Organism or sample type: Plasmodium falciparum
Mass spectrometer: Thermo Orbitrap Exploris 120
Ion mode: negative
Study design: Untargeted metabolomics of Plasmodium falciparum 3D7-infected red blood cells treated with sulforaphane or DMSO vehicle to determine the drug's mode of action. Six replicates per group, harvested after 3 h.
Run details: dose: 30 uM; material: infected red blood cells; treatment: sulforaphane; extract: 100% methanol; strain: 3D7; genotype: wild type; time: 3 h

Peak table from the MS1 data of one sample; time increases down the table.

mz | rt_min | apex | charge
776.597 | 14.46 | 7.8e4 | -
378.769 | 14.46 | 7.6e4 | -
613.641 | 14.46 | 7.4e4 | -
863.532 | 14.46 | 6.9e4 | -
162.947 | 14.48 | 2.3e5 | -
636.686 | 14.48 | 2.1e5 | -
812.554 | 14.48 | 1.5e5 | 1
852.509 | 14.48 | 1.3e5 | -
74.025 | 14.48 | 9.2e4 | -
398.818 | 14.48 | 9.2e4 | -
725.619 | 14.48 | 8.2e4 | 1
682.597 | 14.48 | 6.7e4 | -
376.771 | 14.49 | 5.7e5 | -
118.958 | 14.49 | 5.7e5 | -
216.916 | 14.49 | 3.9e5 | -
97.984 | 14.49 | 3.6e5 | -
156.913 | 14.49 | 2.2e5 | -
298.861 | 14.49 | 1.4e5 | -
594.663 | 14.49 | 1.2e5 | -
240.857 | 14.49 | 1.1e5 | -
260.906 | 14.49 | 1.1e5 | -
238.865 | 14.49 | 7.9e4 | -
320.062 | 14.49 | 7.7e4 | -
514.683 | 14.51 | 3.7e5 | -
514.334 | 14.51 | 3.6e5 | 1
74.968 | 14.51 | 2.1e5 | -
476.727 | 14.51 | 2.1e5 | -
254.872 | 14.51 | 1.7e5 | -
644.641 | 14.51 | 1.5e5 | 1
750.554 | 14.51 | 1.5e5 | 1
593.663 | 14.51 | 1.4e5 | -
210.882 | 14.51 | 1.3e5 | -
625.663 | 14.51 | 1.1e5 | -
161.953 | 14.51 | 8.0e4 | -
296.824 | 14.51 | 8.0e4 | -
130.975 | 14.51 | 7.0e4 | -
712.598 | 14.52 | 2.8e5 | -
763.575 | 14.52 | 1.0e5 | 1
844.554 | 14.52 | 9.8e4 | 1
177.931 | 14.52 | 8.1e4 | -
